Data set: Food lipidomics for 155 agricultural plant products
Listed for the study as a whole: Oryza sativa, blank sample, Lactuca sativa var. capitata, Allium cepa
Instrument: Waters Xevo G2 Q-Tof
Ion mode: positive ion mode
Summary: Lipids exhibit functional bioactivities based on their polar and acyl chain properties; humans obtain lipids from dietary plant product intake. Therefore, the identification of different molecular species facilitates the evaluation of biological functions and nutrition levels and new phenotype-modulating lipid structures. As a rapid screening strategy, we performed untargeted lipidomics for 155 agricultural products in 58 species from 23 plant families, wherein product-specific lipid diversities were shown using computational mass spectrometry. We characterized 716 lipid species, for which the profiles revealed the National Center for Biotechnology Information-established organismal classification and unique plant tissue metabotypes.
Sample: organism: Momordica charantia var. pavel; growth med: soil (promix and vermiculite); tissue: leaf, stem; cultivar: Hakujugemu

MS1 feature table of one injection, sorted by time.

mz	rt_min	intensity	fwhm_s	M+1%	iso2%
169.135	4.64	6.9e2	14	-	-
792.564	4.64	5.3e2	24	-	-
183.144	4.64	4.1e2	14	-	-
842.666	4.64	4.1e2	16	-	-
947.588	4.66	6.0e2	12	-	-
427.808	4.66	5.9e2	16	-	-
111.089	4.66	3.9e2	20	-	-
1546.193	4.66	3.6e2	7	-	-
582.505	4.68	1.1e3	8	-	-
688.481	4.68	9.3e2	24	36	-
1007.630	4.68	4.1e2	6	-	-
749.607	4.70	8.3e2	8	52	-
888.492	4.70	6.9e2	9	-	-
155.118	4.70	6.2e2	30	-	-
887.559	4.73	1.1e3	12	-	-
826.683	4.73	4.3e2	13	-	-
906.526	4.76	1.1e3	12	-	-
170.127	4.76	5.5e2	18	-	-
828.570	4.76	3.8e2	38	-	-
691.515	4.76	3.3e2	20	-	-
149.022	4.79	6.0e2	38	-	-
279.161	4.79	4.4e2	18	-	-
683.549	4.79	3.6e2	8	-	-
819.655	4.82	1.1e3	15	-	-
848.579	4.82	5.4e2	22	-	-
575.503	4.82	4.9e2	16	-	-
129.103	4.82	3.7e2	16	-	-
864.563	4.82	3.5e2	21	-	-
839.623	4.87	8.1e2	14	-	-
151.120	4.87	5.8e2	14	-	-
571.449	4.87	5.4e2	12	-	-
639.496	4.90	1.4e3	8	-	-
712.481	4.90	8.2e2	16	-	-
147.932	4.90	8.0e2	37	-	-
128.107	4.90	5.6e2	41	-	-
690.504	4.93	9.2e2	9	-	-
764.610	4.93	7.4e2	14	-	-
712.487	4.93	7.1e2	22	-	-
111.093	4.93	5.6e2	11	-	-
171.150	4.93	5.4e2	35	-	-
765.630	4.93	5.1e2	8	-	-
897.670	4.93	5.1e2	8	-	-
949.574	4.96	1.6e3	10	83	-
688.492	4.96	1.0e3	33	-	-
600.506	4.96	8.3e2	6	-	-
619.525	4.96	5.8e2	8	-	-
392.287	4.96	4.4e2	16	-	-
842.679	4.96	4.3e2	6	-	-
898.657	4.96	3.7e2	13	-	-
904.569	4.99	1.1e3	8	-	-
843.682	4.99	3.9e2	6	-	-
199.171	4.99	3.5e2	10	-	-
779.566	5.01	6.3e2	10	-	-
689.477	5.01	5.7e2	10	-	-
1015.744	5.03	9.0e2	6	-	-
139.124	5.03	4.2e2	23	-	-
826.636	5.03	1.4e3	8	-	-
170.131	5.03	8.3e2	25	-	-
690.517	5.03	6.1e2	22	-	-
664.594	5.03	5.7e2	6	-	-
668.601	5.03	5.5e2	6	-	-
1017.743	5.03	4.6e2	5	-	-
190.956	5.03	4.6e2	8	-	-
826.623	5.05	1.4e3	8	-	-
481.462	5.05	1.2e3	6	-	-
391.282	5.07	1.5e3	55	-	-
690.489	5.07	5.6e2	19	-	-
810.586	5.10	1.4e3	7	62	-
639.569	5.10	1.3e3	8	24	-
611.472	5.10	1.3e3	11	-	-
709.520	5.10	1.2e3	7	-	-
680.582	5.10	1.2e3	8	-	-
726.627	5.10	5.6e2	8	-	-
149.025	5.10	5.6e2	11	-	-
632.476	5.10	4.6e2	5	-	-
736.502	5.10	4.5e2	8	-	-
662.560	5.10	3.8e2	8	-	-
598.439	5.12	9.4e2	7	-	-
773.588	5.12	7.6e2	8	-	-
554.452	5.12	6.0e2	6	-	-
111.092	5.12	6.0e2	13	-	-
689.489	5.12	5.9e2	9	-	-
710.489	5.12	5.2e2	13	-	-
595.472	5.12	4.0e2	6	-	-
926.533	5.13	1.2e3	8	-	-
149.934	5.13	9.7e2	23	-	-
783.587	5.13	7.5e2	4	-	-
188.962	5.13	7.4e2	17	-	-
784.667	5.13	5.6e2	5	-	-
114.092	5.13	4.6e2	34	-	-
875.630	5.15	7.0e2	10	-	-
169.135	5.16	1.0e3	13	-	-
147.931	5.16	7.3e2	23	-	-
858.610	5.16	4.7e2	11	-	-
125.107	5.16	4.2e2	21	-	-
827.630	5.18	7.4e2	5	-	-
573.472	5.18	5.2e2	8	-	-
953.604	5.25	1.2e3	14	-	-
894.871	5.26	1.4e3	8	-	-
894.031	5.26	9.6e2	5	-	-
